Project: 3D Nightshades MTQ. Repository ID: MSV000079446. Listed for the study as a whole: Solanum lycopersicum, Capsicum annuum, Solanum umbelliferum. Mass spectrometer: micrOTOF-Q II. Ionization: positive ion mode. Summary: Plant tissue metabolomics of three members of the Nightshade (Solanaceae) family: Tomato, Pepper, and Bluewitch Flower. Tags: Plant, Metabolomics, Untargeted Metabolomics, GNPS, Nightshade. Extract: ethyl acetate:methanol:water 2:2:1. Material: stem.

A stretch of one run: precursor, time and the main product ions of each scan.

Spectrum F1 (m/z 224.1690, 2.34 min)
91.0540 ... 28
93.0696 ... 29
94.0697 ... 4
95.0813 ... 4
96.0803 ... 7
98.0949 ... 2
109.0953 ... 2
124.1142 ... 100
125.1162 ... 7
140.1092 ... 20
224.1681 ... 14

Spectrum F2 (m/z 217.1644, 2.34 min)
91.0528 ... 40
92.0551 ... 6
93.0686 ... 68
94.0689 ... 5
95.0807 ... 6
96.0804 ... 6
107.0854 ... 3
108.0810 ... 3
109.1009 ... 7
110.0970 ... 20
124.1126 ... 100
125.1167 ... 11
126.0948 ... 6
129.0729 ... 2
131.0495 ... 2
137.0957 ... 4
140.1067 ... 9
158.0712 ... 3

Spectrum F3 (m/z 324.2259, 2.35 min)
91.0514 ... 6
93.0666 ... 35
110.0948 ... 7
122.0345 ... 7
124.1138 ... 70
137.0590 ... 22
138.0622 ... 9
148.0480 ... 5
149.0625 ... 9
164.0802 ... 5
167.0679 ... 5
175.0761 ... 5
180.0957 ... 9
181.0466 ... 7
207.0656 ... 10
217.1436 ... 6
224.1667 ... 100
225.1736 ... 10
238.1699 ... 8
239.1449 ... 7
306.1798 ... 5
322.1987 ... 12

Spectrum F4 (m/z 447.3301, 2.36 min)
93.0688 ... 3
96.0798 ... 13
124.1132 ... 100
125.1165 ... 11
224.1696 ... 8
287.0579 ... 19
288.0616 ... 2
324.2180 ... 41
325.2195 ... 9
445.3081 ... 3

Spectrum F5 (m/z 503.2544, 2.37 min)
93.0690 ... 5
95.0835 ... 6
107.0831 ... 6
109.1003 ... 18
110.1029 ... 7
119.0835 ... 6
124.1117 ... 22
133.1021 ... 23
135.1161 ... 32
137.0954 ... 26
149.1296 ... 6
151.1443 ... 8
175.0776 ... 8
175.1505 ... 13
191.1474 ... 6
193.1592 ... 19
211.1700 ... 23
224.1681 ... 100
225.1722 ... 5
324.2176 ... 17
325.1503 ... 4
325.2188 ... 7

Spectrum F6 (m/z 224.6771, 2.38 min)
91.0542 ... 29
93.0699 ... 30
94.0704 ... 4
95.0801 ... 4
96.0806 ... 4
98.0948 ... 2
109.0976 ... 3
124.1145 ... 100
125.1165 ... 8
140.1092 ... 19
141.1113 ... 2

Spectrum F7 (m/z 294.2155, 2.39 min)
91.0529 ... 57
92.0553 ... 5
93.0691 ... 100
94.0734 ... 17
110.0962 ... 98
121.1043 ... 25
123.0812 ... 5
124.1107 ... 5
131.0857 ... 4

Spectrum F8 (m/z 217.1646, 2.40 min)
91.0522 ... 41
93.0691 ... 60
94.0640 ... 5
95.0820 ... 10
96.0801 ... 6
108.0806 ... 6
110.0957 ... 18
115.0566 ... 13
124.1135 ... 100
125.1159 ... 5
128.0617 ... 14
129.0699 ... 15
140.1099 ... 15
141.0740 ... 6
145.0663 ... 13
146.0716 ... 5
155.0602 ... 6
158.0735 ... 13
159.0443 ... 5
174.0686 ... 16
201.0927 ... 9
210.1516 ... 7

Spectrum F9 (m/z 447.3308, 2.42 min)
91.0533 ... 4
93.0693 ... 3
96.0799 ... 13
122.0957 ... 3
124.1131 ... 100
125.1162 ... 10
147.1204 ... 3
224.1695 ... 21
225.1717 ... 4
284.1350 ... 3
299.0576 ... 5
324.2203 ... 42
325.0714 ... 2
325.2230 ... 8
329.0740 ... 6
353.0733 ... 2
360.1816 ... 4
362.1906 ... 3
440.1283 ... 3
441.1430 ... 3
442.1541 ... 2
445.2960 ... 4

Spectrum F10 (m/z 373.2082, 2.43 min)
91.0547 ... 19
92.0553 ... 5
93.0690 ... 49
96.0799 ... 25
97.0842 ... 5
110.0963 ... 36
119.0622 ... 4
124.1140 ... 97
125.1168 ... 8
133.1045 ... 5
140.0506 ... 4
147.0462 ... 9
151.0399 ... 43
224.1644 ... 11
234.0616 ... 4
277.0994 ... 4
278.1410 ... 100
279.1446 ... 28
292.0894 ... 4
324.2205 ... 14
325.2197 ... 6
327.1437 ... 4

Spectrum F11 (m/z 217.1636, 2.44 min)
91.0531 ... 25
92.0578 ... 6
93.0691 ... 41
94.0678 ... 5
95.0780 ... 7
96.0818 ... 11
105.0740 ... 9
110.0928 ... 24
122.0931 ... 5
124.1131 ... 100
125.1194 ... 9
126.0926 ... 6
129.0747 ... 4
135.0810 ... 5
137.0992 ... 6
140.1072 ... 15
142.1160 ... 8
145.1017 ... 5
152.0449 ... 6
158.0753 ... 6
210.1510 ... 4
217.1627 ... 8

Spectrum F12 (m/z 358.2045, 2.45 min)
91.0526 ... 10
93.0690 ... 12
96.0801 ... 8
110.0985 ... 9
121.0318 ... 4
124.1142 ... 38
125.1166 ... 7
145.0278 ... 6
147.0461 ... 6
163.0401 ... 4
164.0700 ... 4
173.0405 ... 6
207.0710 ... 6
224.1670 ... 100
225.1686 ... 9
248.1224 ... 10
249.1303 ... 6
261.0977 ... 4
290.1268 ... 4
293.0710 ... 6
324.2192 ... 20
325.2106 ... 8

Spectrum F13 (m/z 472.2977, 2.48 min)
91.0533 ... 3
93.0692 ... 5
110.0963 ... 70
111.1008 ... 3
124.1151 ... 6
224.1685 ... 2
292.2303 ... 4
310.2407 ... 100
311.2431 ... 23
312.2502 ... 2
468.2603 ... 2
469.2447 ... 3
470.2522 ... 3

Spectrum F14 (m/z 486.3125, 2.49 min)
91.0508 ... 2
93.0691 ... 3
96.0813 ... 6
124.1135 ... 62
125.1156 ... 5
223.1595 ... 1
224.1663 ... 2
324.2556 ... 49
325.2578 ... 11
326.2604 ... 3
366.2646 ... 1
447.3218 ... 2
484.2535 ... 2
486.3053 ... 100

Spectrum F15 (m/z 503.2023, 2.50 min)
137.0609 ... 100
175.0779 ... 39
187.0775 ... 17
199.0780 ... 34
203.0882 ... 12
219.0841 ... 15
220.0890 ... 12
231.0829 ... 22
247.0790 ... 14
251.1096 ... 73
252.1131 ... 13
259.0769 ... 18
260.0872 ... 12
263.1087 ... 25
277.0874 ... 12
279.1049 ... 54
280.1090 ... 18
291.1039 ... 49
292.1116 ... 27
293.1044 ... 12
311.1296 ... 54
323.1286 ... 26

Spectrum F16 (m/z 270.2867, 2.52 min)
91.0544 ... 52
93.0666 ... 71
95.0513 ... 20
111.0765 ... 25
124.1135 ... 100
125.1221 ... 34
126.0910 ... 27
149.0472 ... 36
155.0893 ... 18
210.1537 ... 27
238.0743 ... 18
255.1423 ... 21

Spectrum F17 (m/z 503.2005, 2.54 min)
137.0615 ... 100
140.1084 ... 16
175.0776 ... 32
187.0790 ... 15
199.0799 ... 27
219.0834 ... 22
231.0819 ... 26
247.0769 ... 20
248.0838 ... 16
251.1090 ... 94
252.1130 ... 16
259.0769 ... 30
263.1069 ... 41
277.0903 ... 16
279.1049 ... 96
291.1030 ... 92
292.1107 ... 46
311.1304 ... 78
312.1324 ... 19
323.1279 ... 55
324.1334 ... 14
340.2511 ... 35

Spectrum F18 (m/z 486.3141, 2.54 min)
93.0685 ... 9
96.0818 ... 12
110.0933 ... 4
124.1137 ... 72
125.1179 ... 6
137.0620 ... 3
217.1462 ... 2
224.1704 ... 4
238.0870 ... 3
306.2385 ... 6
321.2033 ... 3
324.2535 ... 100
325.2579 ... 16
326.2610 ... 3
329.0641 ... 3
366.2579 ... 2
367.0776 ... 6
405.2370 ... 3
447.3171 ... 3
468.2635 ... 4
483.2383 ... 3
484.2369 ... 12

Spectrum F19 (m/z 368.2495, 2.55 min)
91.0518 ... 2
93.0677 ... 5
96.0797 ... 3
110.0930 ... 1
121.1018 ... 1
124.1129 ... 32
125.1147 ... 2
140.1091 ... 1
163.1075 ... 1
197.1483 ... 1
306.2448 ... 7
307.2441 ... 1
308.2237 ... 7
309.2259 ... 2
322.2430 ... 1
338.6702 ... 1
366.2451 ... 1
368.2450 ... 100

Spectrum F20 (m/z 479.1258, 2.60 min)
93.0685 ... 4
110.0957 ... 7
124.1109 ... 19
143.0916 ... 5
145.0274 ... 9
177.0587 ... 33
178.0569 ... 4
245.1273 ... 3
275.0928 ... 3
278.1466 ... 4
285.0424 ... 4
289.0594 ... 3
299.1975 ... 4
302.0475 ... 9
303.0549 ... 3
314.1348 ... 9
317.0669 ... 100
318.0676 ... 26
337.1121 ... 4
386.2015 ... 11
437.2125 ... 3
458.2365 ... 3

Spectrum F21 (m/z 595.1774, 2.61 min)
91.0532 ... 3
93.0675 ... 3
94.0699 ... 3
110.0954 ... 11
111.0959 ... 3
124.1126 ... 9
135.0833 ... 4
253.1959 ... 2
286.0546 ... 4
287.0557 ... 4
289.2195 ... 3
301.0732 ... 100
302.0747 ... 31
324.2184 ... 15
325.1308 ... 2
325.2162 ... 2
326.2186 ... 2
333.0762 ... 3
468.2525 ... 4
592.2699 ... 28
593.2758 ... 13

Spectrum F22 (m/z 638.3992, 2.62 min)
93.0691 ... 7
96.0787 ... 16
110.0989 ... 4
124.1130 ... 100
125.1161 ... 13
139.0420 ... 5
142.1230 ... 28
238.1455 ... 9
239.1515 ... 5
315.1332 ... 5
388.2868 ... 13
425.0908 ... 4
440.3124 ... 10
441.3155 ... 4
458.3265 ... 12
459.3286 ... 6
460.3388 ... 13
461.3431 ... 4
468.2605 ... 18
469.2544 ... 8
476.3327 ... 7
636.3023 ... 12

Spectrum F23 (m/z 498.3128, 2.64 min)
93.0702 ... 8
96.0810 ... 19
105.0713 ... 5
110.0974 ... 22
124.1130 ... 100
125.1180 ... 15
133.1051 ... 5
217.1315 ... 5
251.1133 ... 6
265.0988 ... 4
318.2376 ... 10
334.2243 ... 5
336.2562 ... 90
337.1094 ... 8
337.2566 ... 18
338.2623 ... 6
374.2328 ... 4
381.0994 ... 11
468.2480 ... 5
494.7663 ... 5
495.2720 ... 5
496.2852 ... 18

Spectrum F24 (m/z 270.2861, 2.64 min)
91.0534 ... 86
119.0916 ... 26
124.1123 ... 100
143.0976 ... 24
159.1120 ... 63
196.1344 ... 41
238.1824 ... 52

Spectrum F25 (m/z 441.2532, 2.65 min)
91.0488 ... 12
95.0493 ... 13
110.0976 ... 15
124.1134 ... 100
125.1277 ... 11
133.0930 ... 17
142.1225 ... 64
147.0472 ... 14
203.0527 ... 37
238.1488 ... 25
252.1558 ... 21
254.1696 ... 30
263.0543 ... 19
264.0413 ... 17
304.1936 ... 13
322.1986 ... 15
341.0676 ... 13
353.0681 ... 23
383.1397 ... 14
438.2261 ... 14
439.2285 ... 76
441.2475 ... 79

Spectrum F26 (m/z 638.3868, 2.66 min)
93.0680 ... 8
96.0802 ... 9
110.0963 ... 2
124.1136 ... 100
125.1154 ... 9
142.1229 ... 31
143.1275 ... 4
238.1473 ... 8
239.1540 ... 6
315.1331 ... 4
440.3165 ... 9
441.3169 ... 4
458.3255 ... 26
459.3308 ... 9
460.3427 ... 24
461.3455 ... 8
468.2587 ... 16
469.2636 ... 5
476.3351 ... 11
477.3421 ... 3
636.2998 ... 27
638.3812 ... 42

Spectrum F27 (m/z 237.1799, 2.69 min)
91.0525 ... 18
92.0615 ... 2
93.0689 ... 45
95.0853 ... 4
96.0805 ... 10
98.0962 ... 4
98.9713 ... 2
105.0694 ... 2
107.0818 ... 3
108.0816 ... 3
124.1134 ... 100
125.1175 ... 9
140.1086 ... 21
141.1093 ... 5
142.1225 ... 4
161.0910 ... 2

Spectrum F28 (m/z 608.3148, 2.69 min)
91.0532 ... 2
93.0687 ... 4
96.0806 ... 6
124.1138 ... 54
125.1163 ... 4
140.1077 ... 1
324.2177 ... 2
468.2597 ... 20
469.2599 ... 6
606.2888 ... 10
608.3063 ... 100

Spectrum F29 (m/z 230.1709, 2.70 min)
91.0531 ... 20
92.0564 ... 6
93.0687 ... 53
94.0720 ... 11
95.0844 ... 9
96.0823 ... 7
105.0687 ... 13
107.0876 ... 5
108.0866 ... 3
109.0985 ... 2
110.0973 ... 8
117.0746 ... 3
119.0877 ... 6
121.0982 ... 3
124.1134 ... 100
125.1157 ... 9
131.0872 ... 6
132.0925 ... 2
140.1071 ... 8
142.1222 ... 14
143.1189 ... 2
145.0985 ... 3

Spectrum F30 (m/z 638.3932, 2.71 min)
93.0686 ... 4
96.0802 ... 11
124.1144 ... 100
125.1169 ... 8
142.1250 ... 57
143.1266 ... 3
238.1468 ... 14
239.1542 ... 9
440.3154 ... 7
441.3181 ... 2
458.3277 ... 61
459.3302 ... 17
460.3427 ... 36
461.3465 ... 11
476.3376 ... 20
477.3380 ... 6
636.3727 ... 7
638.3915 ... 86

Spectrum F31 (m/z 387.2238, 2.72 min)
91.0538 ... 11
93.0702 ... 12
96.0810 ... 8
98.0899 ... 3
109.0985 ... 3
118.0625 ... 3
124.1129 ... 100
125.1174 ... 7
140.1086 ... 6
165.0890 ... 5
197.1489 ... 3
207.0777 ... 4
231.0673 ... 6
237.1796 ... 9
238.1513 ... 3
239.1526 ... 4
250.1859 ... 4
264.2112 ... 4
292.2220 ... 4
305.1630 ... 12
306.1749 ... 27
315.3651 ... 4

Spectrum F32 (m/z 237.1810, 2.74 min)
91.0535 ... 28
92.0565 ... 4
93.0686 ... 51
94.0702 ... 5
95.0834 ... 5
96.0788 ... 4
98.0935 ... 3
107.0872 ... 2
108.0832 ... 2
109.0878 ... 3
124.1129 ... 100
125.1151 ... 7
140.1083 ... 10

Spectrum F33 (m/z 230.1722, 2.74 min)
88.9564 ... 3
91.0536 ... 45
92.0567 ... 3
93.0699 ... 36
94.0698 ... 7
95.0785 ... 3
96.0816 ... 6
105.0693 ... 6
107.0855 ... 6
110.0958 ... 9
111.1022 ... 6
121.1044 ... 7
124.1125 ... 100
125.1155 ... 17
126.0942 ... 4
127.0971 ... 3
128.0686 ... 3
140.1074 ... 4
142.1216 ... 3
153.0505 ... 3
198.1408 ... 5
230.1685 ... 19

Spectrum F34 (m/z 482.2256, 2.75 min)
91.0533 ... 4
93.0687 ... 11
94.0714 ... 1
110.0970 ... 9
137.0605 ... 2
201.0570 ... 2
213.0576 ... 1
277.0892 ... 1
290.0614 ... 1
305.0838 ... 5
306.0866 ... 1
307.0963 ... 1
319.0952 ... 1
325.1089 ... 3
326.1112 ... 1
337.1081 ... 6
338.1130 ... 1
482.2187 ... 100

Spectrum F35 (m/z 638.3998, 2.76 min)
93.0706 ... 4
96.0794 ... 18
107.0818 ... 5
110.0962 ... 7
124.1132 ... 100
125.1170 ... 10
142.1238 ... 86
143.1312 ... 6
238.1454 ... 16
239.1518 ... 16
240.1616 ... 20
260.1074 ... 9
440.3171 ... 7
458.3260 ... 29
459.3320 ... 10
460.3395 ... 38
461.3475 ... 9
462.3517 ... 10
468.2516 ... 5
476.3343 ... 14
478.3436 ... 6
636.3239 ... 5

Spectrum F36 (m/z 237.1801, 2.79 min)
91.0542 ... 32
93.0695 ... 50
94.0648 ... 3
95.0836 ... 4
98.0987 ... 4
107.0874 ... 3
108.0842 ... 6
109.0759 ... 2
124.1132 ... 100
125.1157 ... 11
135.1196 ... 3
140.1091 ... 21
141.1119 ... 4
223.1580 ... 5
224.1573 ... 5

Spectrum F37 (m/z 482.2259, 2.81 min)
93.0681 ... 46
105.0686 ... 12
107.0786 ... 9
109.1033 ... 10
110.0956 ... 81
124.1129 ... 79
125.1181 ... 24
137.0628 ... 14
142.1190 ... 18
207.0624 ... 10
274.1394 ... 11
275.1470 ... 9
277.0832 ... 10
302.1459 ... 9
324.2147 ... 25
395.2392 ... 11
439.2286 ... 100
440.2254 ... 35
444.3426 ... 19
447.3354 ... 10
463.3146 ... 12
468.2537 ... 11

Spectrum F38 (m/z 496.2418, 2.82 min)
93.0701 ... 17
94.0693 ... 6
96.0801 ... 11
110.0977 ... 9
119.0831 ... 8
124.1134 ... 100
125.1131 ... 10
142.1231 ... 6
177.0512 ... 6
207.0641 ... 6
251.1513 ... 5
356.2549 ... 6
373.1755 ... 5
410.1765 ... 5
423.2202 ... 5
449.2028 ... 7
458.3276 ... 6
476.3347 ... 52
477.3287 ... 18
482.3846 ... 8
493.3137 ... 6
494.3444 ... 86

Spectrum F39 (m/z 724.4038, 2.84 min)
96.0803 ... 9
124.1145 ... 57
125.1163 ... 4
142.1246 ... 18
238.1467 ... 6
239.1534 ... 3
440.3156 ... 4
458.3283 ... 100
459.3307 ... 27
460.3408 ... 18
461.3460 ... 4
476.3366 ... 11
477.3387 ... 3
680.3974 ... 2

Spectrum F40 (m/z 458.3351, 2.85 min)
91.0536 ... 4
93.0680 ... 13
96.0832 ... 4
124.1136 ... 86
125.1186 ... 7
142.1238 ... 100
143.1290 ... 11
238.1470 ... 24
239.1533 ... 23
240.1555 ... 5
250.1869 ... 6
266.1806 ... 62
267.1820 ... 10
456.3032 ... 9

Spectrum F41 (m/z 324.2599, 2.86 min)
91.0521 ... 5
93.0690 ... 10
124.1136 ... 35
125.1156 ... 3
140.1150 ... 2
322.2392 ... 100

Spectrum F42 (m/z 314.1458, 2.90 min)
89.0375 ... 3
91.0521 ... 6
93.0680 ... 10
103.0539 ... 12
117.0340 ... 42
121.0654 ... 98
122.0690 ... 7
134.0353 ... 4
145.0296 ... 100
146.0330 ... 6
149.0607 ... 18
177.0573 ... 44
178.0611 ... 3

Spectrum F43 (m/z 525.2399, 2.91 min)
124.1124 ... 7
227.0493 ... 2
245.0655 ... 6
259.1692 ... 5
260.1690 ... 3
287.0391 ... 5
289.0568 ... 100
290.0573 ... 10
343.2231 ... 2
344.2627 ... 2
345.2372 ... 3
481.2434 ... 5
523.2841 ... 8
525.2416 ... 12

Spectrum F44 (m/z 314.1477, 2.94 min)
89.0376 ... 2
91.0532 ... 7
93.0688 ... 9
103.0538 ... 14
117.0344 ... 37
118.0393 ... 3
121.0660 ... 86
122.0688 ... 6
134.0386 ... 3
145.0304 ... 100
146.0331 ... 7
149.0608 ... 20
150.0647 ... 2
177.0578 ... 45
178.0617 ... 3

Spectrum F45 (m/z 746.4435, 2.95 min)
95.0796 ... 6
104.1062 ... 14
105.0664 ... 5
113.0602 ... 98
114.0615 ... 13
115.0430 ... 5
119.0889 ... 7
120.0871 ... 6
121.0986 ... 10
127.0432 ... 5
141.0571 ... 13
142.0609 ... 7
255.2104 ... 8
277.1845 ... 31
278.1880 ... 8
314.1427 ... 6
345.2446 ... 100
346.2480 ... 27
347.2566 ... 23
406.3332 ... 46
407.3375 ... 12
490.3061 ... 6

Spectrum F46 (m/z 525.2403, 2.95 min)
110.0969 ... 10
124.1120 ... 8
203.0573 ... 4
231.0598 ... 4
245.0695 ... 4
259.1703 ... 4
287.0443 ... 6
289.0562 ... 100
290.0596 ... 7
317.0876 ... 19
342.2386 ... 7
344.2599 ... 4
345.2406 ... 17
360.2589 ... 3
362.2692 ... 5
368.1534 ... 4
441.2508 ... 3
455.2611 ... 5
481.2424 ... 5
483.2595 ... 10
509.2346 ... 4
523.2874 ... 10

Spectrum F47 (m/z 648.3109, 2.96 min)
93.0686 ... 12
96.0819 ... 9
107.0869 ... 15
110.0933 ... 30
119.0850 ... 12
124.1128 ... 100
125.1158 ... 19
177.0566 ... 10
197.1234 ... 10
298.1623 ... 9
301.0732 ... 11
324.2240 ... 14
336.1336 ... 19
336.2374 ... 9
423.0828 ... 11
452.2371 ... 9
453.2316 ... 13
468.2595 ... 70
469.2636 ... 15
480.2511 ... 9
484.3595 ... 13
646.3231 ... 10

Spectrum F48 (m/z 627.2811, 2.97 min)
93.0666 ... 8
96.0788 ... 15
110.0936 ... 8
124.1132 ... 100
125.1138 ... 5
145.0282 ... 5
177.0564 ... 12
289.0577 ... 16
314.1396 ... 41
315.1441 ... 7
324.2204 ... 5
359.2275 ... 5
361.2388 ... 14
362.2372 ... 6
379.2481 ... 5
465.2437 ... 6
466.2484 ... 5
468.2599 ... 31
623.0401 ... 5
624.0298 ... 16
624.3517 ... 10
625.3727 ... 6

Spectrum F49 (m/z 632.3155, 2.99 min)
91.0522 ... 2
93.0689 ... 8
96.0809 ... 14
124.1138 ... 100
125.1158 ... 14
137.0979 ... 2
147.0457 ... 11
324.2199 ... 3
327.1381 ... 3
450.2481 ... 2
466.2415 ... 2
468.2602 ... 48
469.2644 ... 12
470.2653 ... 3
494.2740 ... 4
588.3211 ... 2
630.2938 ... 3

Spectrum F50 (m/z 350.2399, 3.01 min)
93.0713 ... 8
96.0787 ... 11
121.0119 ... 6
124.1138 ... 66
125.1154 ... 12
131.0754 ... 6
158.0379 ... 6
172.0663 ... 7
184.0790 ... 25
199.0864 ... 8
208.1252 ... 8
227.0881 ... 20
237.0209 ... 7
265.0935 ... 5
290.1541 ... 5
306.2439 ... 6
323.1410 ... 5
348.2295 ... 6
350.2355 ... 100

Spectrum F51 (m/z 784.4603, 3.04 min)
93.0683 ... 4
96.0802 ... 12
97.0273 ... 2
121.1017 ... 2
124.1143 ... 100
125.1168 ... 8
127.0393 ... 3
140.1082 ... 4
142.1252 ... 49
143.1270 ... 3
238.1473 ... 18
239.1537 ... 7
374.2713 ... 6
424.3215 ... 4
442.3329 ... 51
443.3346 ... 18
444.3473 ... 29
445.3506 ... 10
460.3441 ... 33
461.3450 ... 9
622.3934 ... 3

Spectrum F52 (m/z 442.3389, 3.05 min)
91.0536 ... 1
93.0692 ... 3
124.1133 ... 14
125.1172 ... 2
142.1241 ... 27
143.1261 ... 3
238.1462 ... 8
239.1515 ... 4
240.1546 ... 1
442.3327 ... 100

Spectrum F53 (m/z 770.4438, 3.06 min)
91.0529 ... 11
95.0796 ... 11
110.0986 ... 45
111.1017 ... 18
124.1132 ... 22
126.0910 ... 13
145.0331 ... 9
177.0594 ... 9
221.0853 ... 10
224.1313 ... 13
289.0576 ... 26
388.0502 ... 12
419.4889 ... 9
428.3158 ... 100
429.3218 ... 26
431.3419 ... 10
437.2494 ... 20
507.2913 ... 64
509.3026 ... 11
729.3549 ... 10
767.4040 ... 10
768.4286 ... 10

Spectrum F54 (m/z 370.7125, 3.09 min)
93.0411 ... 24
110.0670 ... 20
119.0174 ... 12
123.0752 ... 11
124.0772 ... 36
132.0196 ... 10
133.0670 ... 15
135.0096 ... 10
147.0058 ... 12
150.9988 ... 7
165.0054 ... 9
174.9918 ... 29
183.0146 ... 10
207.0065 ... 24
223.0862 ... 11
266.1433 ... 17
278.0587 ... 100
279.0582 ... 17
280.0608 ... 7
284.1068 ... 8
351.0082 ... 16
369.1130 ... 12

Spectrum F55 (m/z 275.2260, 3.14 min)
91.0243 ... 18
93.0422 ... 28
96.0537 ... 7
98.0700 ... 3
106.0439 ... 4
109.0514 ... 5
124.0760 ... 100
125.0780 ... 12
135.0022 ... 4
150.9903 ... 3
266.1432 ... 11

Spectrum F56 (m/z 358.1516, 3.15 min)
91.0275 ... 34
93.0423 ... 36
110.0647 ... 33
115.0215 ... 11
124.0737 ... 38
145.0189 ... 10
147.0030 ... 11
155.0042 ... 9
230.9790 ... 100
231.9825 ... 27
238.0861 ... 11
245.9935 ... 9
247.0049 ... 13
249.0201 ... 19
261.0210 ... 10
262.9990 ... 10
274.9903 ... 25
278.0105 ... 11
278.1288 ... 11
280.0222 ... 10
280.1524 ... 8
307.0088 ... 23

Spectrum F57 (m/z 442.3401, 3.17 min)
91.0265 ... 9
93.0399 ... 19
96.0517 ... 4
110.0655 ... 11
119.0452 ... 6
124.0767 ... 86
125.0812 ... 23
140.0624 ... 6
142.0811 ... 100
143.0839 ... 8
167.0350 ... 4
196.0182 ... 4
223.0910 ... 4
238.0766 ... 48
239.0853 ... 32
240.0897 ... 7
307.1371 ... 4
344.1605 ... 7
362.1670 ... 6
404.0884 ... 4
424.2088 ... 4
440.1819 ... 5

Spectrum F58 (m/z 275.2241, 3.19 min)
91.0267 ... 17
93.0414 ... 37
94.0385 ... 6
95.0549 ... 9
96.0486 ... 7
98.0699 ... 4
105.0373 ... 8
110.0652 ... 7
122.0571 ... 11
124.0763 ... 100
125.0849 ... 10
126.0824 ... 8
132.9216 ... 6
142.0775 ... 5
150.9860 ... 6
159.0479 ... 6
196.0872 ... 7
210.0869 ... 6
224.0987 ... 6
238.1063 ... 5
252.1317 ... 5
266.1423 ... 6

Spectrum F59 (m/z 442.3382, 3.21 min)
110.0606 ... 12
124.0778 ... 100
125.0771 ... 18
133.0613 ... 15
137.0412 ... 9
142.0809 ... 33
167.0201 ... 16
177.0028 ... 15
187.1034 ... 9
221.0485 ... 13
223.0973 ... 8
238.0739 ... 26
265.0313 ... 9
269.0585 ... 10
277.0628 ... 12
315.0802 ... 9
321.0249 ... 14
339.0216 ... 17
340.0193 ... 9
396.2353 ... 10
439.1416 ... 8
440.1501 ... 12

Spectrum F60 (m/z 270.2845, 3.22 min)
91.0281 ... 67
93.0382 ... 100
105.0354 ... 30
117.0329 ... 62
119.0521 ... 42
121.0633 ... 40
124.0740 ... 59
133.0686 ... 48
159.0683 ... 61
169.0498 ... 34
184.0782 ... 30
187.0948 ... 46
255.1173 ... 32

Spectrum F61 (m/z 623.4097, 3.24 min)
93.0413 ... 6
96.0517 ... 11
124.0775 ... 100
125.0803 ... 10
140.0667 ... 4
142.0831 ... 77
143.0850 ... 5
238.0767 ... 24
239.0830 ... 13
374.1591 ... 2
424.1963 ... 3
442.2031 ... 39
443.2039 ... 14
444.2182 ... 73
445.2199 ... 21
446.2228 ... 3
460.2085 ... 25
461.2100 ... 8
621.8467 ... 11

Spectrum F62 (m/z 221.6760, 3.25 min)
91.0252 ... 45
92.0304 ... 3
93.0417 ... 66
94.0469 ... 3
95.0567 ... 5
96.0517 ... 5
103.0266 ... 6
105.0390 ... 19
106.0455 ... 6
107.0563 ... 35
108.0508 ... 4
109.0673 ... 7
119.0483 ... 15
121.0697 ... 17
124.0758 ... 100
125.0789 ... 13
133.0592 ... 10
140.0669 ... 11
142.0822 ... 97
145.0593 ... 8
146.0282 ... 3
159.0662 ... 4

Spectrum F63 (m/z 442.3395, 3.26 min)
91.0263 ... 4
93.0411 ... 14
96.0514 ... 5
124.0761 ... 64
125.0794 ... 10
142.0815 ... 100
143.0870 ... 5
223.0900 ... 5
238.0762 ... 30
239.0861 ... 23
440.1804 ... 4
